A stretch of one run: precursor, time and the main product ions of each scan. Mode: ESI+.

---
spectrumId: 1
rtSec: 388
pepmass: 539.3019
mz: [86.0937, 104.1043, 146.9785, 184.0690, 337.2643, 483.2363, 484.2384, 502.3149, 503.3218]
rel_int: [3, 72, 12, 17, 5, 100, 5, 4, 3]

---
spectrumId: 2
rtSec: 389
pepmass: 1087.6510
mz: [104.1049, 184.0686, 520.3303, 521.3327, 522.3339, 542.3114, 543.3167, 544.3293, 545.3338, 546.3369, 566.3095, 567.3187, 568.3293, 569.3356, 570.3339, 647.4258, 1085.6349, 1087.6528]
rel_int: [20, 14, 90, 23, 4, 12, 4, 100, 33, 7, 9, 4, 74, 24, 5, 4, 6, 74]

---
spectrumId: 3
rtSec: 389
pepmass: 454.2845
mz: [89.0585, 95.0834, 97.0992, 109.0985, 123.1144, 239.2298, 257.2420, 282.2726, 313.2660, 314.2694]
rel_int: [3, 13, 3, 8, 5, 8, 15, 15, 100, 24]

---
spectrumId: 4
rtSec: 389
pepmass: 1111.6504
mz: [104.1054, 184.0699, 313.2670, 454.2815, 520.3335, 521.3317, 542.3163, 543.3069, 544.3293, 545.3348, 566.3146, 567.3086, 568.3304, 569.3344, 570.3339, 590.3081, 1109.6245, 1111.6536]
rel_int: [21, 18, 21, 6, 11, 7, 19, 5, 100, 21, 13, 7, 81, 27, 5, 14, 9, 34]

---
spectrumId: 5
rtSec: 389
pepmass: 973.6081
mz: [104.1051, 184.0703, 502.3180, 520.3304, 521.3342, 522.3369]
rel_int: [4, 10, 3, 100, 27, 3]

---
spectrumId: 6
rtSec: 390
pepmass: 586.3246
mz: [122.0581, 140.0692, 158.0772, 159.0828, 176.0871, 220.0346, 276.0561, 294.0701, 313.2688, 314.2714, 514.2817, 532.2899]
rel_int: [19, 17, 40, 6, 21, 14, 7, 10, 100, 23, 7, 9]

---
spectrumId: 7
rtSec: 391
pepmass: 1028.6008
mz: [104.1059, 184.0708, 313.2676, 337.2655, 502.3199, 520.2553, 520.3304, 521.2606, 521.3369, 522.3388, 531.2722]
rel_int: [9, 16, 5, 4, 4, 10, 100, 3, 21, 6, 5]

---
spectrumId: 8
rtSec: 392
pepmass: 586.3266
mz: [122.0569, 140.0680, 158.0794, 159.0800, 176.0884, 220.0331, 276.0551, 282.2766, 294.0658, 313.2669, 314.2725, 514.2771, 532.2926]
rel_int: [18, 22, 56, 5, 28, 12, 3, 3, 11, 100, 25, 3, 6]

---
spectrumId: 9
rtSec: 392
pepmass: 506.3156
mz: [86.0950, 98.9823, 104.1050, 124.9969, 184.0699, 185.0730, 325.2682, 337.2680]
rel_int: [4, 4, 20, 6, 100, 5, 3, 14]

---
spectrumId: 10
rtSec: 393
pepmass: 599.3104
mz: [98.9831, 109.0973, 111.1120, 121.0984, 122.0567, 155.0080, 173.0139, 184.0652, 188.0864, 217.0224, 220.0349, 265.2420, 266.2529, 335.0653, 339.2841, 340.2892, 341.2920, 516.3201]
rel_int: [5, 4, 6, 7, 9, 25, 6, 4, 5, 4, 6, 12, 6, 4, 100, 17, 5, 5]

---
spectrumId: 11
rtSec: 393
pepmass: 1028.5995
mz: [104.1073, 184.0716, 339.2816, 454.2901, 459.2128, 459.2408, 496.3320, 497.3259, 502.3305, 508.3273, 509.3301, 518.3127, 519.3145, 520.2689, 520.3307, 521.2697, 521.3350, 530.3101]
rel_int: [12, 32, 4, 4, 5, 9, 19, 6, 3, 12, 4, 100, 31, 6, 80, 5, 28, 3]

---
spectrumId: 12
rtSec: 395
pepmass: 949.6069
mz: [184.0694, 185.0718, 496.3304, 497.3336, 498.3363]
rel_int: [53, 3, 100, 26, 4]

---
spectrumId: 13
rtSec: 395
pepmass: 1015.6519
mz: [104.1030, 184.0701, 185.0771, 313.2677, 454.2924, 459.2400, 496.3304, 497.3351, 518.3114, 519.3146, 520.3292, 521.3325, 522.3337, 1013.6421, 1015.6508]
rel_int: [5, 84, 3, 5, 6, 7, 100, 23, 73, 19, 82, 22, 4, 13, 32]

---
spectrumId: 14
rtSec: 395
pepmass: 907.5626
mz: [313.2671, 314.2700, 393.2314, 436.2733, 437.2747, 454.2836, 455.2869, 456.2901]
rel_int: [39, 8, 5, 22, 5, 100, 24, 4]

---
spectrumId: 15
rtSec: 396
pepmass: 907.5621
mz: [313.2671, 314.2705, 393.2314, 436.2735, 437.2773, 454.2841, 455.2873, 456.2909]
rel_int: [35, 7, 4, 21, 5, 100, 23, 4]

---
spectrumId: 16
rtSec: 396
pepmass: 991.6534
mz: [184.0702, 185.0728, 496.3302, 497.3334, 498.3376, 991.6539]
rel_int: [84, 5, 100, 23, 5, 20]

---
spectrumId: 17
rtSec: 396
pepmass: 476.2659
mz: [120.9664, 145.9959, 176.9885, 190.9375, 194.9982, 228.9716, 290.9287, 308.9380, 313.2682, 314.2753, 337.2664, 353.2523, 415.2132, 416.2145, 431.1783, 433.2260, 434.2340, 449.1907]
rel_int: [26, 10, 10, 10, 58, 10, 10, 17, 79, 13, 15, 10, 27, 15, 11, 100, 35, 19]

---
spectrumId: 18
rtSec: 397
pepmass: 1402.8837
mz: [184.0669, 454.2847, 455.2896, 496.3301, 497.3318, 949.6125, 950.6130]
rel_int: [4, 23, 6, 100, 32, 13, 12]

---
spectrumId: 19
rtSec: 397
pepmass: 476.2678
mz: [95.0831, 123.1135, 137.1277, 163.1464, 176.9930, 195.0015, 228.9665, 313.2682, 314.2674, 337.2728, 339.2794, 353.2570, 354.2681, 415.2135, 416.2225, 433.2248, 434.2280, 449.2086]
rel_int: [6, 6, 7, 7, 9, 25, 8, 100, 12, 11, 15, 9, 6, 22, 7, 97, 24, 7]

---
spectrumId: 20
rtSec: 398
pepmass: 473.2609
mz: [115.0524, 120.9667, 121.0990, 164.0041, 177.0878, 298.1769, 308.9442, 313.2715, 314.2641, 353.2522, 415.2122, 433.2204]
rel_int: [7, 10, 6, 9, 6, 5, 10, 28, 6, 8, 18, 100]

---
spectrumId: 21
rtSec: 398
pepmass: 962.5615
mz: [147.0730, 184.0653, 185.0816, 313.2688, 314.2656, 339.2828, 340.2876, 341.2868, 393.2420, 436.2728, 437.2831, 454.2804, 455.2803, 476.2487, 476.2867, 480.3027, 496.3318, 508.3355]
rel_int: [9, 15, 10, 34, 11, 100, 19, 11, 10, 30, 11, 50, 18, 15, 15, 29, 17, 8]

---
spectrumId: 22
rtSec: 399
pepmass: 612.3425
mz: [86.0540, 93.0545, 122.0573, 140.0673, 147.1149, 158.0771, 159.0840, 176.0903, 177.0869, 194.0967, 220.0319, 220.0808, 276.0578, 294.0732, 339.2822, 340.2875, 540.3074, 558.2953]
rel_int: [5, 4, 24, 37, 4, 75, 4, 32, 7, 4, 21, 4, 5, 12, 100, 19, 7, 7]

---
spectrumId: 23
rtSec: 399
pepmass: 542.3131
mz: [104.1041, 124.9994, 146.9755, 184.0705, 185.0724, 339.2823, 483.2463, 484.2450]
rel_int: [15, 4, 4, 100, 5, 3, 12, 5]

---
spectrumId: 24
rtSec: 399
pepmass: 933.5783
mz: [120.0802, 184.0708, 187.1052, 227.1697, 308.2937, 313.2656, 339.2816, 340.2357, 340.2866, 393.2347, 436.2773, 454.2846, 455.2967, 480.3023, 481.3068, 496.3374, 502.2884, 894.6470]
rel_int: [3, 5, 3, 3, 3, 16, 100, 4, 23, 5, 8, 22, 12, 25, 7, 5, 4, 4]

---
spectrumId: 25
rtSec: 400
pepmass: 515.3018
mz: [86.0942, 104.1051, 146.9792, 313.2673, 459.2381, 460.2432, 478.3191]
rel_int: [4, 67, 8, 11, 100, 5, 8]

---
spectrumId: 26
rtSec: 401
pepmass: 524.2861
mz: [85.0981, 86.0937, 98.9790, 104.1031, 173.0185, 184.0692, 185.0717, 186.0682, 214.9337, 234.9389, 248.2366, 252.9465, 255.9946, 339.2809, 340.2888, 352.2779, 478.3069, 494.2052]
rel_int: [7, 13, 14, 44, 8, 100, 15, 7, 17, 9, 7, 6, 7, 38, 16, 14, 12, 10]

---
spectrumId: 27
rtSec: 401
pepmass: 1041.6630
mz: [104.1042, 184.0686, 496.3261, 497.3291, 498.3354, 544.3296, 546.3427, 547.3466, 548.3464, 599.4211, 1041.6643]
rel_int: [12, 16, 100, 25, 4, 4, 83, 22, 4, 3, 21]

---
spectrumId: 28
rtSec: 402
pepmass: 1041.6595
mz: [104.1043, 184.0689, 488.2382, 496.3256, 497.3297, 498.3313, 518.3047, 544.3154, 546.3401, 547.3441, 548.3392, 1041.6630]
rel_int: [12, 13, 4, 100, 20, 3, 5, 3, 67, 21, 5, 29]

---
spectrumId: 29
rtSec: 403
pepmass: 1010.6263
mz: [104.1049, 496.2590, 496.3272, 497.3261, 498.3360, 518.2143, 518.3103, 519.3096, 520.3314, 522.3252]
rel_int: [20, 4, 100, 22, 5, 4, 68, 11, 3, 4]

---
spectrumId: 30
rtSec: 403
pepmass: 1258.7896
mz: [480.2896, 496.2654, 496.3297, 497.2796, 497.3091, 498.3435, 518.3163, 522.3513, 991.6445, 992.5853, 992.6564, 993.6470, 1013.5908, 1014.6309, 1015.6415, 1015.6904, 1017.6711, 1041.6119]
rel_int: [11, 14, 100, 7, 14, 5, 26, 15, 13, 6, 12, 6, 14, 9, 6, 6, 7, 9]

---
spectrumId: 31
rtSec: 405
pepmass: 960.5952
mz: [339.2818, 340.2855, 419.2451, 462.2874, 463.2921, 480.2968, 481.3008, 482.3044]
rel_int: [30, 7, 4, 18, 4, 100, 25, 5]

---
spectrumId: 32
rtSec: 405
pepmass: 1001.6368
mz: [184.0687, 185.0724, 518.3118, 522.3433, 523.3465, 524.3488]
rel_int: [69, 4, 4, 100, 27, 5]

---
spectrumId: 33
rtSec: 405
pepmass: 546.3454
mz: [86.0959, 104.1063, 124.9982, 146.9785, 184.0692, 185.0720, 339.2798, 340.2861, 485.2554, 544.3319]
rel_int: [4, 14, 8, 31, 100, 8, 30, 8, 9, 5]

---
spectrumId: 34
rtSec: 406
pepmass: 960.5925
mz: [184.0700, 339.2822, 340.2865, 419.2475, 462.2865, 463.2864, 480.2976, 481.3013, 482.3058, 522.3423, 523.3477]
rel_int: [21, 37, 7, 5, 20, 4, 100, 25, 6, 21, 8]

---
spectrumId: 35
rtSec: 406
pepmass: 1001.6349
mz: [184.0694, 480.2990, 518.3151, 519.3181, 520.3314, 522.3464, 523.3486, 524.3536]
rel_int: [83, 3, 11, 3, 9, 100, 25, 5]

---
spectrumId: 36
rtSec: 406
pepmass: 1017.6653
mz: [104.1042, 184.0694, 284.2897, 339.2849, 438.2884, 439.2960, 480.3072, 496.3300, 497.3365, 498.3341, 519.3073, 520.3215, 522.2659, 522.3470, 523.3472, 524.3547, 540.3508, 1017.6744]
rel_int: [9, 71, 3, 4, 16, 7, 5, 100, 26, 8, 4, 9, 5, 78, 28, 6, 10, 34]

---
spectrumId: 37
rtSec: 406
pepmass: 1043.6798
mz: [184.0705, 185.0725, 242.1449, 246.1518, 317.1916, 355.2281, 431.2293, 438.2927, 484.2592, 488.2493, 496.3215, 496.3597, 520.3332, 522.3505, 523.3532, 559.2947, 801.4178, 914.4893]
rel_int: [99, 11, 21, 19, 10, 15, 10, 10, 13, 30, 11, 9, 9, 100, 23, 22, 9, 14]

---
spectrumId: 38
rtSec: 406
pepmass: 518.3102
mz: [86.0955, 104.1048, 124.9987, 146.9803, 184.0699, 313.2708, 459.2407, 460.2428]
rel_int: [5, 19, 6, 9, 100, 5, 15, 4]

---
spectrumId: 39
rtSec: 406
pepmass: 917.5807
mz: [216.0554, 266.2755, 284.2825, 308.2861, 339.2795, 340.2839, 395.2491, 419.2473, 420.2437, 420.2744, 438.2276, 438.2867, 439.2856, 462.2877, 463.2943, 480.2969, 481.2999, 482.3076]
rel_int: [7, 8, 5, 5, 54, 15, 3, 6, 3, 7, 3, 72, 9, 23, 4, 100, 24, 6]

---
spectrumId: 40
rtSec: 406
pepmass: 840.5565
mz: [146.9776, 339.2802, 485.2553, 486.2577, 542.3049, 544.3276, 545.3314, 546.3316]
rel_int: [7, 4, 33, 12, 4, 100, 28, 6]

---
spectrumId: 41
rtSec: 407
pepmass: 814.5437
mz: [104.1053, 459.2393, 460.2401, 518.3129, 519.3160, 520.3191]
rel_int: [22, 39, 6, 100, 27, 4]

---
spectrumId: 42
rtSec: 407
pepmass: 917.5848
mz: [104.1075, 266.2815, 337.2804, 339.2329, 339.2823, 340.2907, 420.2687, 437.3417, 438.2456, 438.2929, 439.2943, 462.2616, 478.2917, 480.2956, 481.3093, 482.3348, 496.3336, 518.3141]
rel_int: [13, 7, 8, 10, 57, 20, 13, 10, 13, 100, 8, 8, 7, 56, 17, 8, 15, 11]

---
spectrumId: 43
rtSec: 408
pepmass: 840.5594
mz: [104.1048, 146.9767, 339.2843, 483.2341, 484.2440, 485.2566, 486.2565, 542.3149, 543.3101, 544.3289, 545.3312, 546.3311]
rel_int: [13, 9, 3, 5, 3, 32, 9, 16, 5, 100, 28, 9]

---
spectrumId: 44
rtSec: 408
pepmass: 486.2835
mz: [95.0840, 98.9828, 155.0082, 173.0175, 239.2318, 313.2675, 314.2703, 315.2720]
rel_int: [8, 18, 22, 9, 5, 100, 25, 4]

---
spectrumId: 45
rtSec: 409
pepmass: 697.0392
mz: [86.0961, 143.0778, 197.1208, 215.1353, 227.1743, 242.1441, 243.1295, 246.1490, 355.2267, 431.2220, 484.2667, 488.2504, 489.2549, 559.2839, 560.2842, 647.3298, 672.3779, 673.3643]
rel_int: [10, 11, 15, 11, 10, 61, 22, 21, 29, 17, 24, 100, 26, 85, 32, 16, 29, 18]

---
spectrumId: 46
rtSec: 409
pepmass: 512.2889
mz: [88.0373, 95.0905, 98.9800, 104.1057, 109.0982, 123.1086, 136.9262, 137.1278, 155.0089, 173.0191, 174.0227, 184.0710, 327.2845, 328.2870, 329.2909, 339.2802, 340.2802, 341.2839]
rel_int: [6, 5, 9, 8, 13, 5, 5, 5, 27, 26, 6, 91, 100, 24, 6, 5, 10, 11]

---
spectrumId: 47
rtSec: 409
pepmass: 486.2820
mz: [95.0841, 98.9818, 109.0971, 116.0682, 131.0874, 137.1334, 155.0079, 156.0137, 173.0181, 175.1149, 185.0698, 239.2318, 240.2394, 313.2686, 314.2719]
rel_int: [11, 17, 5, 5, 5, 4, 20, 4, 6, 7, 3, 5, 4, 100, 19]

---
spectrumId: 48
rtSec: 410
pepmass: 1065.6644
mz: [104.1051, 485.2513, 486.2550, 522.3428, 536.3562, 544.3252, 545.3287, 546.3359, 1065.6613]
rel_int: [19, 7, 3, 15, 4, 100, 27, 12, 25]

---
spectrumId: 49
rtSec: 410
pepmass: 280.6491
mz: [104.1037, 112.9882, 124.9963, 130.9971, 135.1152, 136.9259, 149.0068, 172.9470, 184.0691, 185.0749, 190.9594, 192.9508, 198.9616, 208.0024, 216.9660, 228.9765, 244.0186, 264.2592]
rel_int: [37, 38, 37, 25, 5, 12, 11, 6, 100, 13, 16, 10, 14, 5, 6, 20, 8, 5]

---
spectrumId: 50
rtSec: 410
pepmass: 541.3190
mz: [104.1044, 146.9783, 184.0713, 339.2820, 485.1804, 485.2527, 486.2574, 504.3357, 541.3144]
rel_int: [67, 6, 6, 6, 4, 100, 6, 10, 4]

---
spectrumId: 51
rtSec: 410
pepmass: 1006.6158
mz: [104.1049, 184.0691, 522.3427, 523.3471, 524.3488]
rel_int: [7, 11, 100, 37, 9]

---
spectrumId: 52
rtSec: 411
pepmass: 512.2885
mz: [98.9814, 106.0512, 123.1088, 135.1129, 155.0036, 173.0162, 181.0229, 184.0711, 185.0732, 209.1012, 242.0360, 253.2426, 271.2476, 327.2838, 328.2797]
rel_int: [18, 7, 7, 7, 17, 12, 9, 100, 6, 6, 6, 15, 7, 53, 25]

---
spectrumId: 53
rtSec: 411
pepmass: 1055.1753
mz: [104.1051, 522.2778, 522.3459, 523.3477, 524.3488, 544.3279, 545.3196, 1043.6869, 1044.6920, 1045.6956]
rel_int: [4, 6, 100, 37, 8, 30, 8, 32, 18, 6]

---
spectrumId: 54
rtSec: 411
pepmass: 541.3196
mz: [86.0949, 104.1049, 105.1092, 146.9782, 184.0697, 339.2831, 475.2058, 485.2544, 486.2615, 504.3342, 541.3184]
rel_int: [3, 76, 3, 6, 4, 6, 3, 100, 5, 9, 4]

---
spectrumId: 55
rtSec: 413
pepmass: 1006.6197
mz: [104.1045, 184.0695, 480.3371, 481.3386, 482.3472, 496.3229, 496.3543, 504.3408, 510.3377, 518.3204, 522.3462, 523.3488, 524.3546, 544.3257]
rel_int: [13, 13, 7, 7, 9, 3, 3, 4, 4, 3, 100, 41, 6, 7]

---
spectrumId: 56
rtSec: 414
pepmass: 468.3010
mz: [95.0841, 98.9827, 155.0073, 173.0217, 293.2991, 296.2878, 297.2981, 311.3081, 327.2837, 328.2875]
rel_int: [8, 11, 7, 3, 4, 19, 4, 3, 100, 20]

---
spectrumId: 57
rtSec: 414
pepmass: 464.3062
mz: [81.0661, 98.9833, 155.0082, 198.0471, 292.2955, 293.2954, 294.3087, 296.2860, 310.3061, 311.3061, 327.2824, 390.2663]
rel_int: [3, 4, 7, 3, 100, 17, 4, 3, 22, 10, 10, 6]

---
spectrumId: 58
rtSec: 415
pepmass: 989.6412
mz: [104.1062, 184.0693, 480.3325, 481.3135, 481.3463, 488.2833, 496.3387, 506.3251, 520.3265, 522.3451, 523.3500, 524.3499, 544.3429]
rel_int: [11, 16, 9, 3, 4, 3, 3, 4, 3, 100, 37, 9, 3]

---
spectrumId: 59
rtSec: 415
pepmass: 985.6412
mz: [104.1083, 184.0685, 464.3080, 480.3364, 481.3340, 496.3343, 497.3338, 518.3116, 519.3380, 520.3329, 522.3474, 523.3479, 524.3593, 544.3195]
rel_int: [7, 11, 4, 10, 5, 6, 4, 6, 6, 8, 100, 28, 5, 6]

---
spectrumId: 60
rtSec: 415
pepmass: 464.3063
mz: [84.0799, 95.0831, 98.9835, 155.0083, 292.2947, 293.2990, 310.3049, 311.3082]
rel_int: [4, 5, 11, 11, 100, 16, 24, 5]

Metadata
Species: Mus musculus
Instrument: maXis
Background: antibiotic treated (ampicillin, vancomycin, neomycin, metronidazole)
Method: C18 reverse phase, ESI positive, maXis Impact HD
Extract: methanol-water (7:3)
Material: duodenum
Health: healthy
Treatment: gavage of phenylalanocholic, leucocholic and tyrosocholic acid mix
Project: Antibiotic Mice All Tissue
Keywords: Antibiotics, Bile Acids, Mice tissue
